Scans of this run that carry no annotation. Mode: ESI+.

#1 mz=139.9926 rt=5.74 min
57.9369 31
58.0672 10
90.9930 6
116.9756 100

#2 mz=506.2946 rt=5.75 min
81.0725 13
91.0571 7
93.0728 12
95.0886 13
105.0732 15
107.0891 14
119.0894 14
121.1049 8
131.0896 8
133.1054 10
145.1060 15
147.1216 7
159.1219 14
171.1220 7
213.1708 9
227.1869 7
355.2740 100
373.2851 91

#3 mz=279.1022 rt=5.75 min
57.0719 2
67.0564 6
81.0724 7
91.0568 4
92.0523 3
95.0885 4
105.0731 4
108.0476 3
109.1045 2
117.0734 3
124.0910 6
149.0281 45
156.0163 3
173.0570 4
201.0526 23
204.0494 4
219.0639 34
279.1019 100

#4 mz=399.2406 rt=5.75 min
55.0562 12
83.0881 17
107.0525 67
108.0841 75
126.0954 10
150.0960 24
166.0910 5
168.1072 100
180.1075 7
214.1291 22
256.1413 5
272.1355 4
273.1401 7
274.1522 60
275.1839 16
293.1949 42
339.2178 6
399.2398 35

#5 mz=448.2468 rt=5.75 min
57.0355 4
69.0357 18
79.0567 6
83.0517 7
85.0310 5
91.0571 9
93.0728 16
105.0733 8
107.0889 42
111.0474 7
119.0893 100
129.0584 7
133.0693 9
135.0847 63
147.0697 4
151.0801 21
279.1315 6
431.2186 8

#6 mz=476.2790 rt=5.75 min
57.0355 4
69.0356 9
79.0566 6
83.0517 5
91.0571 7
93.0727 10
97.0681 4
107.0889 28
111.0477 7
119.0893 100
121.0686 5
129.0586 6
133.0690 8
135.0847 44
151.0805 12
279.1318 6
297.1432 4
431.2183 15

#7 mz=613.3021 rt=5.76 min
95.0884 9
105.0730 9
107.0889 9
126.0260 63
157.1065 9
159.1218 12
185.1381 8
199.1549 14
208.0708 13
209.1386 24
213.1708 11
227.1511 14
319.2518 20
337.2630 28
462.2815 100
480.2931 52
498.3041 42
516.3148 19

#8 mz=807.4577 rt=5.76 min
124.0794 6
138.0956 6
164.0756 4
180.1075 100
181.1113 5
272.1360 6
285.1689 11
303.1795 18
305.1953 7
343.1757 16
344.1828 31
345.1898 7
470.2773 6
593.3521 15
595.3705 5
670.3682 4
701.4127 4
807.4601 6

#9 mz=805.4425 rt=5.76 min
124.0797 15
136.0801 9
138.0959 9
164.0755 12
180.1076 100
272.1366 16
284.1356 5
285.1676 7
303.1797 39
343.1758 70
344.1832 22
409.2264 4
468.2637 18
591.3364 14
593.3506 9
668.3581 7
699.3922 5
805.4323 6

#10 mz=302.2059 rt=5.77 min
59.0512 12
69.0720 12
95.0885 14
97.0680 46
99.0472 64
101.0629 21
107.0888 11
113.0631 17
123.0843 17
125.0999 14
127.0796 14
157.0912 27
167.1122 26
227.1244 22
228.1325 10
243.1565 100
287.1482 51
302.2031 11

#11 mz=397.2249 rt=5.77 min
55.0562 10
83.0881 13
107.0527 2
126.0955 7
150.0959 3
196.1185 4
198.0973 4
212.1141 5
226.1296 2
254.1258 2
272.1364 100
397.2237 13

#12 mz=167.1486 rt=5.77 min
55.0561 8
59.0512 10
65.0763 3
67.0563 16
81.0724 11
83.0881 12
84.9623 30
85.0675 100
93.0729 5
95.0887 10
107.0887 23
109.0684 4
109.1048 17
121.1050 14
123.1208 68
149.1010 4
149.1369 22
167.1483 91

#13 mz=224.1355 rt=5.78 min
58.0672 18
60.0829 9
72.9393 3
79.0566 25
91.0570 20
93.0728 75
95.0521 5
103.0574 3
113.9674 12
119.0528 10
121.0687 28
141.9632 6
155.9795 3
159.9734 7
165.0598 44
177.9617 3
200.9785 4
224.1350 100

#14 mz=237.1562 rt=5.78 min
91.0571 4
93.0730 5
95.0886 9
101.0629 4
107.0889 7
109.1049 7
119.0896 15
121.1052 4
123.0843 33
135.1210 12
136.0925 7
137.1004 52
144.0980 8
159.1219 34
161.1010 18
177.1330 26
179.1124 100
237.1556 9

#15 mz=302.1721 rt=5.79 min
69.0722 5
81.0725 6
97.0678 10
99.0473 23
101.0630 12
107.0888 6
109.0683 6
113.0632 8
123.0844 5
125.1001 9
127.0792 6
157.0908 10
167.1123 17
227.1244 19
243.1572 46
285.1791 6
287.1483 27
302.1721 100

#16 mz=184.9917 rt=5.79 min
67.0565 10
69.0721 27
81.0724 16
83.0881 15
85.0674 32
107.0888 20
109.1047 23
114.9599 27
115.9678 22
116.9756 79
117.9835 78
121.1052 11
123.1207 100
127.1159 11
132.9711 16
149.1370 17
161.9746 17
167.1482 18

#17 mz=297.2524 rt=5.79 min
55.0562 22
67.0565 63
69.0720 25
79.0568 17
81.0724 100
83.0517 13
93.0727 30
95.0886 61
97.1043 10
107.0891 21
109.1046 23
121.1049 25
123.1208 25
133.1058 13
135.1207 14
137.1369 14
261.2283 18
279.2400 76

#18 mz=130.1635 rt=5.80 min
57.0720 8
74.0260 6
74.0988 12
78.0013 5
84.0468 2
87.0067 17
88.1149 50
95.1201 1
96.0124 1
113.9674 4
130.1632 100

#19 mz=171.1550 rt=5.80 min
55.0562 21
68.9075 2
72.0467 96
83.0880 30
87.0473 3
89.0738 92
89.9426 6
93.0728 3
100.0869 3
100.1152 3
111.0838 5
130.9710 5
148.9817 8
171.1546 100

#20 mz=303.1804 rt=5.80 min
97.0674 7
99.0472 9
113.0647 6
124.0794 14
148.0806 6
180.1074 21
210.0579 6
228.1326 7
243.1565 80
244.1599 11
298.3383 7
303.1790 100

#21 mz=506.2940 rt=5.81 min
81.0723 14
93.0726 9
95.0884 21
105.0733 13
107.0890 17
109.1045 9
119.0893 21
121.1048 9
131.0899 14
133.1052 11
145.1059 10
159.1221 10
185.1378 8
199.1541 10
213.1706 16
227.1861 7
355.2740 100
373.2844 65

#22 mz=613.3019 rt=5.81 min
81.0723 12
105.0733 14
107.0889 14
126.0259 75
157.1059 13
159.1216 15
185.1382 12
199.1547 15
208.0698 14
209.1390 26
213.1707 12
227.1504 17
319.2520 20
337.2628 37
462.2813 100
480.2928 59
498.3034 52
516.3146 17

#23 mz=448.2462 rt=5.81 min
69.0357 15
83.0517 6
85.0312 5
91.0571 9
93.0729 8
105.0732 10
107.0888 18
111.0475 7
117.0736 32
119.0894 100
129.0586 6
133.0690 16
135.0847 46
147.0699 5
151.0802 15
251.1503 5
297.1424 5
431.2196 9

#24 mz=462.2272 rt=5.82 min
57.0355 5
69.0357 30
81.0360 4
83.0518 10
85.0312 7
91.0571 6
93.0729 6
107.0888 14
111.0474 5
119.0893 100
129.0586 8
133.0690 9
135.0848 12
147.0698 20
149.0646 11
165.0600 6
311.1216 4
445.1976 4

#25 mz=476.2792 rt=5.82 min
69.0357 8
83.0517 4
91.0570 6
93.0727 4
105.0732 5
107.0890 11
115.0576 4
117.0736 26
119.0894 100
129.0589 5
133.0690 10
135.0847 33
151.0799 9
251.1506 4
267.1473 4
297.1425 4
413.2072 4
431.2184 11

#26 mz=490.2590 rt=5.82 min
55.0198 3
69.0357 18
81.0725 4
83.0518 3
85.0312 5
93.0729 4
105.0729 3
107.0889 5
111.0474 4
119.0894 100
129.0585 6
133.0688 9
135.0848 6
147.0696 11
149.0640 10
165.0597 5
311.1228 10
445.1986 8

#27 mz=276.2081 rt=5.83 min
55.0563 24
57.0720 12
61.0127 29
69.0722 22
81.0724 22
83.0882 30
93.0730 12
95.0887 11
97.0680 12
97.1044 22
107.0889 21
111.0841 11
121.1052 22
125.0999 9
163.1532 36
181.1644 32
199.1755 13
259.1807 100

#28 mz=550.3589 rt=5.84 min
79.0566 14
81.0724 23
93.0728 19
95.0884 23
105.0735 24
107.0889 20
109.1047 33
119.0891 19
131.0897 12
135.1212 12
145.1055 22
159.1220 22
173.1381 13
199.1547 14
213.1701 16
381.3270 75
399.3370 100
417.3484 76

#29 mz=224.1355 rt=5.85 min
58.0672 15
60.0829 8
77.0410 3
79.0568 21
91.0571 19
93.0729 67
95.0523 4
105.0482 4
113.9672 11
119.0529 10
121.0687 22
131.9787 4
141.9634 7
155.9794 4
159.9738 9
165.0600 36
200.9785 4
224.1353 100

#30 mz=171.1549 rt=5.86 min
55.0563 18
72.0467 94
82.8669 4
83.0882 36
89.0738 91
89.9430 5
93.0729 4
100.1157 5
107.0886 4
111.0841 7
148.9825 7
171.1546 100

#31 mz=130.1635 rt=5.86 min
51.9978 1
57.0720 11
67.0561 1
70.0674 2
72.0830 2
74.0261 10
74.0987 13
78.0012 7
84.0474 3
84.0835 3
86.0993 2
87.0068 20
88.1149 52
96.0910 1
113.9675 6
115.1210 1
119.9879 2
130.1633 100

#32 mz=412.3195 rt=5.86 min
67.0564 9
81.0726 9
93.0727 11
95.0882 11
105.0730 7
107.0890 10
131.0899 8
147.1213 11
159.1225 10
171.1222 17
199.1544 11
213.1702 10
231.1452 8
281.2354 11
323.2469 8
341.2581 100
359.2693 61
377.2801 9

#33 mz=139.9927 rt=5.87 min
57.9369 27
57.9392 4
58.0672 13
61.8987 4
76.8954 6
116.9756 100

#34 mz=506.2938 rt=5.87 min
55.0563 9
81.0723 19
93.0729 13
95.0885 13
105.0732 15
107.0890 17
109.1047 10
119.0892 21
121.1050 15
131.0896 7
133.1050 9
145.1057 13
159.1220 13
173.1383 8
199.1546 7
213.1712 9
355.2738 100
373.2864 62

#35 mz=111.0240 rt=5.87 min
55.0561 7
70.0672 8
79.0015 5
83.0519 4
88.0070 100
93.0481 4
97.0126 56

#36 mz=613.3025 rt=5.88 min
105.0731 13
107.0890 12
119.0893 10
126.0259 73
145.1056 13
157.1063 16
159.1218 13
185.1388 10
199.1543 12
208.0700 14
209.1390 25
227.1501 18
319.2520 22
337.2624 32
462.2813 100
480.2919 51
498.3041 43
516.3140 15

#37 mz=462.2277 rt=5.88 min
69.0357 26
81.0724 8
91.0570 7
93.0727 11
95.0887 7
107.0889 19
109.0684 7
111.0475 9
119.0893 100
121.0688 8
129.0585 11
131.0532 6
133.0689 9
135.0846 17
147.0699 15
149.0643 13
151.0813 7
311.1234 9

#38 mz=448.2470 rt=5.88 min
69.0357 18
83.0517 10
91.0569 7
93.0728 10
105.0732 12
107.0888 26
111.0477 7
115.0582 8
117.0736 45
119.0893 100
129.0592 8
133.0692 17
135.0847 57
147.0698 6
151.0802 18
267.1455 6
297.1420 5
431.2214 9

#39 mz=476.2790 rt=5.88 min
55.0562 5
67.0565 5
69.0357 10
85.0311 8
91.0570 6
93.0728 8
105.0730 7
107.0886 13
115.0575 7
117.0735 39
119.0893 100
129.0588 5
133.0689 17
135.0846 49
151.0800 13
251.1504 7
413.2100 7
431.2217 14

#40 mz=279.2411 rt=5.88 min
67.0564 48
69.0721 9
79.0570 9
81.0725 51
91.0571 8
93.0730 8
95.0886 34
105.0733 8
107.0889 8
108.0476 11
109.1046 13
124.0909 13
149.0281 100
173.0568 10
201.0529 59
204.0500 10
219.0638 74
279.2407 47

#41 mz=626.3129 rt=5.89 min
67.0565 9
70.0309 8
79.0567 14
81.0724 12
88.0420 100
91.0572 8
93.0731 10
105.0729 9
109.1050 5
117.0737 8
119.0892 9
145.0652 11
152.1887 6
167.1333 5
319.9664 5
391.1880 9
480.2388 12
626.3125 13

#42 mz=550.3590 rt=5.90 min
67.0564 15
81.0724 23
93.0727 19
95.0884 16
105.0731 18
107.0888 20
109.1046 25
119.0891 22
131.0895 13
145.1059 22
159.1215 20
199.1542 14
213.1704 16
255.2184 15
363.3151 13
381.3268 100
399.3379 83
417.3492 60

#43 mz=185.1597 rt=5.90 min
57.0356 31
58.9447 14
69.0720 8
81.0724 19
93.0729 7
107.0890 11
109.1047 22
114.9599 44
115.9679 25
116.9757 100
117.9835 94
121.1048 10
123.1207 57
132.9709 22
139.9922 7
149.1369 14
161.9748 19
167.1477 7

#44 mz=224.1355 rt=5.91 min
58.0672 14
60.0829 8
72.9392 3
79.0567 22
91.0571 19
93.0728 65
95.0522 4
97.9718 3
105.0479 4
113.9674 15
119.0528 9
121.0686 24
141.9637 7
155.9795 4
159.9742 9
165.0597 39
200.9779 4
224.1349 100

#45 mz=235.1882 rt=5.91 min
58.0671 4
86.0991 100
121.1050 2
217.1655 23
235.1901 18

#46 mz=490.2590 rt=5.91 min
69.0357 15
79.0567 7
81.0723 9
83.0517 7
91.0568 8
99.0471 9
105.0732 9
107.0887 16
111.0840 7
119.0893 100
131.0537 10
133.0689 9
135.0849 10
149.0645 16
165.0602 12
311.1209 13
445.1985 17
490.2566 7

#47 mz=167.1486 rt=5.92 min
56.0442 7
57.0355 26
57.0718 8
61.0908 7
81.0726 22
84.9625 50
85.0674 12
93.0730 9
95.0884 13
107.0889 21
109.1045 18
110.8671 7
121.1050 20
123.1208 100
149.1373 17
167.1481 29

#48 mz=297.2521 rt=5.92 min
55.0562 21
67.0564 77
69.0721 28
79.0568 22
81.0725 78
85.1039 25
91.0571 16
93.0729 29
95.0885 67
107.0886 18
109.1049 37
113.0997 19
121.1052 24
123.1208 21
135.1208 14
149.1372 15
261.2288 30
279.2406 100

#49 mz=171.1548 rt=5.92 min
55.0562 28
72.0467 98
83.0881 35
89.0737 93
89.9427 4
111.0839 4
125.0994 4
130.9705 7
148.9821 8
171.1546 100

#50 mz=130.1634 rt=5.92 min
57.0719 9
70.0672 1
74.0260 9
74.0988 11
78.0011 5
84.0834 3
85.0673 2
86.0994 2
87.0068 21
88.1149 46
113.9668 4
130.1632 100

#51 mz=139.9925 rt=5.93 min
57.9368 28
58.0671 17
70.0751 6
75.8868 5
90.8613 6
116.9755 100

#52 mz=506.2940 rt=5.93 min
79.0568 8
81.0723 15
93.0729 14
95.0884 19
105.0730 15
107.0888 21
119.0893 21
121.1050 7
123.0843 7
131.0898 8
145.1064 11
157.1065 7
159.1220 13
199.1543 7
209.1400 9
213.1695 11
355.2737 100
373.2848 86

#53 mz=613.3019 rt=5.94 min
105.0732 11
107.0889 12
126.0259 68
133.1050 10
157.1065 11
159.1217 13
185.1376 11
199.1537 17
208.0704 15
209.1387 24
213.1693 13
227.1500 15
319.2509 22
337.2628 38
462.2815 100
480.2924 54
498.3045 42
516.3152 17

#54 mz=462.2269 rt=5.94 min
57.0355 6
69.0357 24
83.0519 7
85.0312 8
91.0571 9
93.0727 8
107.0889 13
111.0474 6
119.0894 100
129.0588 10
131.0534 11
133.0691 14
135.0849 16
147.0484 7
147.0697 12
149.0646 21
165.0596 12
311.1219 13

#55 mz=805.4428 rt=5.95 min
120.0845 5
124.0796 11
136.0802 5
138.0957 10
164.0753 11
180.1075 100
211.1293 5
258.1195 5
272.1362 18
285.1682 17
303.1798 29
343.1757 56
344.1837 35
468.2639 21
591.3336 6
593.3506 8
699.3925 9
805.4408 7

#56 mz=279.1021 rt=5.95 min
57.0718 4
67.0563 7
81.0725 5
91.0571 3
92.0522 5
95.0884 5
108.0475 4
121.0321 2
123.1206 3
124.0909 6
149.0280 48
156.0164 3
173.0570 6
201.0523 24
204.0499 7
211.1623 2
219.0636 37
279.1016 100

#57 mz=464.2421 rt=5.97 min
55.0562 7
69.0357 16
83.0518 11
85.0312 7
91.0571 13
105.0733 7
107.0890 15
117.0737 12
119.0893 100
121.0689 8
129.0587 10
133.0690 8
134.0767 7
135.0846 14
137.0644 9
150.0717 12
151.0799 37
167.0753 18

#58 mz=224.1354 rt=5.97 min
58.0672 16
60.0829 9
72.9393 3
79.0567 22
91.0571 21
93.0728 68
95.0522 5
103.0575 3
113.9674 13
119.0528 8
121.0686 24
141.9630 5
155.9797 5
159.9737 8
165.0599 44
177.9621 3
200.9783 4
224.1351 100

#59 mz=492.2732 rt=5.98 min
69.0356 13
69.0720 8
91.0569 15
93.0727 13
95.0882 10
105.0733 14
107.0889 14
117.0735 10
119.0893 100
121.0688 7
133.0692 48
135.0847 17
151.0802 23
167.0757 16
251.0533 12
297.1427 8
350.8096 7
447.2122 9

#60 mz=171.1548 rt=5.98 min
55.0540 3
55.0562 22
60.0138 3
72.0467 98
83.0882 34
89.0737 94
107.0892 3
107.9535 3
111.0842 4
130.9710 3
148.9816 5
171.1546 100

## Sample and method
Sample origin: Mus musculus
Mass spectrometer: Q Exactive
Study: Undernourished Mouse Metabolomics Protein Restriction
